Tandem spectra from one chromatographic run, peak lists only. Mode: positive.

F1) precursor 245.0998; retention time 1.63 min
56.966 (3.6)
69.034 (2.2)
70.066 (2.1)
72.081 (5.3)
83.050 (3.4)
84.045 (2.8)
84.081 (3.4)
85.029 (2.1)
86.097 (3.4)
95.050 (3.6)
95.086 (2.2)
99.045 (2.2)
111.044 (2.6)
123.092 (2.1)
125.060 (2.1)
128.071 (2.1)
138.055 (2.6)
139.039 (2.7)
144.066 (3.1)
146.081 (2.3)
165.091 (2.3)
185.074 (2.1)
185.095 (2.6)
199.111 (2.6)
227.082 (1.9)
227.106 (2.1)
227.140 (2.7)
245.098 (100.0)

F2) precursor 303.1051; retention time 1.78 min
69.034 (1.1)
70.066 (1.5)
74.061 (1.1)
83.050 (1.2)
84.045 (2.0)
84.081 (2.0)
86.097 (2.6)
95.050 (1.1)
98.060 (1.3)
110.060 (1.2)
111.044 (1.4)
122.060 (1.1)
126.055 (1.3)
128.070 (1.3)
130.086 (1.1)
152.071 (1.1)
202.107 (1.6)
203.111 (2.3)
229.086 (1.3)
243.135 (1.8)
257.082 (1.3)
259.144 (1.2)
271.079 (2.7)
271.129 (1.7)
285.086 (1.1)
285.118 (1.5)
285.146 (1.7)
303.104 (100.0)

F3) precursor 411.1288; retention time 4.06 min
83.050 (13.2)
175.075 (12.4)
177.091 (12.8)
215.107 (15.4)
229.085 (13.5)
241.086 (12.4)
243.102 (18.0)
245.080 (19.3)
245.116 (13.3)
287.093 (22.7)
290.158 (16.1)
301.108 (14.2)
305.105 (12.1)
315.088 (15.1)
315.125 (13.8)
329.102 (13.1)
329.138 (14.5)
333.100 (12.6)
347.108 (23.4)
351.113 (18.7)
365.126 (23.1)
375.109 (15.3)
375.150 (14.5)
379.108 (18.3)
379.148 (20.1)
393.123 (31.1)
393.162 (35.8)
411.127 (100.0)

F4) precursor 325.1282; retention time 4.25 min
99.044 (18.6)
147.081 (19.5)
149.060 (15.4)
159.081 (24.7)
161.096 (19.5)
163.076 (17.5)
173.096 (27.9)
177.090 (23.7)
187.075 (16.1)
189.091 (16.3)
191.107 (17.2)
201.091 (22.3)
203.106 (15.6)
205.085 (24.2)
215.106 (18.1)
219.100 (29.2)
229.085 (16.9)
233.115 (20.1)
247.093 (23.8)
261.113 (31.7)
265.114 (23.0)
275.101 (15.8)
279.126 (28.4)
289.108 (22.8)
293.112 (39.0)
293.149 (17.0)
307.124 (43.6)
325.133 (100.0)

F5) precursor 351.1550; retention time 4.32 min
159.080 (10.9)
164.070 (10.4)
173.096 (11.6)
175.075 (9.6)
185.096 (10.2)
199.112 (11.2)
201.091 (10.1)
203.107 (9.5)
213.091 (10.7)
217.085 (11.2)
227.106 (12.4)
229.085 (11.4)
231.100 (12.8)
241.122 (10.6)
245.080 (12.2)
245.115 (11.0)
259.094 (10.5)
259.130 (8.9)
273.115 (14.0)
287.129 (14.5)
291.130 (13.8)
305.103 (10.4)
305.142 (15.5)
315.124 (12.2)
319.128 (22.5)
333.099 (10.8)
333.140 (27.7)
351.153 (100.0)

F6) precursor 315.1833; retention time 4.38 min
86.097 (6.5)
93.070 (6.5)
100.076 (10.4)
107.086 (7.3)
119.086 (5.5)
143.085 (5.6)
145.101 (6.2)
167.070 (5.6)
169.101 (5.9)
181.101 (7.0)
185.096 (6.2)
185.133 (6.9)
199.112 (6.2)
209.099 (7.2)
211.112 (6.1)
213.091 (7.5)
220.170 (6.3)
227.107 (10.7)
241.123 (9.7)
255.102 (9.1)
255.138 (5.9)
269.118 (13.7)
279.206 (14.7)
283.106 (7.8)
287.130 (6.4)
297.119 (5.9)
297.176 (8.6)
315.182 (100.0)

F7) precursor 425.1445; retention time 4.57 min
109.065 (16.1)
147.081 (14.2)
187.112 (14.5)
201.091 (14.0)
213.091 (19.0)
217.086 (13.8)
227.107 (15.4)
241.086 (17.1)
243.102 (14.5)
255.102 (15.9)
257.117 (17.7)
259.097 (14.2)
273.111 (20.4)
287.092 (19.2)
301.107 (26.5)
315.124 (17.6)
319.121 (15.2)
329.103 (18.1)
347.115 (23.0)
361.129 (27.9)
365.125 (20.6)
375.111 (26.4)
379.143 (20.3)
389.124 (18.2)
393.120 (26.4)
407.133 (33.9)
407.182 (19.2)
425.140 (100.0)

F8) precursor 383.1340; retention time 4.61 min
159.080 (52.5)
173.097 (60.6)
175.075 (53.1)
187.075 (58.1)
187.112 (60.0)
189.091 (60.9)
201.091 (63.2)
213.091 (53.5)
215.106 (70.6)
217.086 (64.3)
231.102 (87.7)
241.086 (52.9)
245.081 (67.6)
245.117 (63.3)
259.096 (96.0)
273.112 (52.0)
277.108 (54.9)
287.091 (71.9)
291.124 (53.5)
305.102 (87.4)
319.117 (75.6)
323.113 (67.8)
333.099 (56.1)
337.128 (87.2)
347.112 (63.1)
351.115 (87.1)
365.122 (100.0)
365.167 (52.6)

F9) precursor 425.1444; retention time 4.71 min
83.050 (14.4)
201.090 (13.0)
213.092 (15.6)
215.107 (12.5)
217.086 (14.5)
227.107 (12.8)
229.086 (14.6)
241.085 (14.4)
241.122 (11.9)
243.101 (15.1)
257.118 (12.0)
273.112 (16.9)
287.091 (15.1)
301.107 (21.4)
315.086 (12.0)
315.124 (16.7)
319.119 (17.5)
329.103 (20.8)
333.136 (13.1)
343.117 (15.0)
347.113 (23.2)
361.129 (24.5)
365.128 (12.4)
375.105 (16.1)
379.142 (15.0)
393.119 (25.8)
407.131 (30.0)
425.143 (100.0)

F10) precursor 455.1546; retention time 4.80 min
83.050 (73.7)
97.065 (69.9)
109.065 (92.8)
135.080 (67.3)
167.071 (68.7)
189.091 (85.5)
201.091 (88.7)
215.107 (68.0)
219.066 (64.3)
227.107 (84.0)
229.086 (63.7)
243.101 (70.2)
269.116 (79.5)
271.096 (63.3)
273.111 (66.4)
317.102 (78.4)
331.120 (68.0)
345.096 (64.1)
345.133 (77.9)
359.113 (100.0)
363.107 (72.7)
377.127 (92.0)
391.141 (94.7)
395.141 (68.1)
409.155 (62.6)
419.135 (76.0)
423.135 (83.8)
437.146 (80.3)

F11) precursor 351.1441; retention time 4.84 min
116.017 (23.0)
144.012 (13.2)
159.080 (12.6)
161.096 (15.7)
173.096 (15.2)
185.096 (13.4)
187.111 (12.6)
189.091 (14.8)
199.074 (12.5)
201.091 (13.6)
203.107 (14.9)
217.085 (12.9)
217.121 (14.0)
227.107 (17.8)
231.100 (14.7)
241.122 (12.5)
245.117 (21.7)
253.064 (14.3)
259.098 (13.3)
259.132 (18.3)
273.113 (18.9)
287.128 (23.5)
291.126 (18.4)
305.140 (21.4)
315.124 (12.0)
319.127 (29.4)
333.137 (33.7)
351.148 (100.0)

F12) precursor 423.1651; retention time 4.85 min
215.106 (14.8)
239.108 (16.1)
255.103 (16.0)
257.117 (18.0)
271.095 (16.8)
281.117 (13.9)
285.113 (14.2)
299.092 (15.2)
299.129 (20.0)
313.108 (16.2)
317.104 (13.7)
317.141 (13.6)
327.124 (17.1)
331.121 (21.1)
341.138 (14.0)
345.097 (14.4)
345.137 (26.9)
359.114 (13.7)
359.154 (22.4)
363.154 (18.2)
373.135 (15.1)
377.118 (17.6)
377.169 (19.4)
387.148 (19.4)
391.148 (34.5)
405.118 (18.7)
405.163 (40.9)
423.171 (100.0)

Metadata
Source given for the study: dissolved organic matter
Acquired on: Q Exactive Plus
Preparation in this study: Solid-phase extraction (PPL) of DOM; LC-MS/MS on Q Exactive Plus, positive mode, MS2 acquisition.
Study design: An interlaboratory study of dissolved organic matter (DOM) analysed by LC-MS/MS. Sample types appear to include a DOM extract (A), dilutions or mixtures with M (A5M, A15M, A45M), M alone, and a solid-phase extraction blank. Triplicate injections per sample.
Material: dissolved organic matter, PPL extract
Study: NIOZ data for DOM interlaboratory study
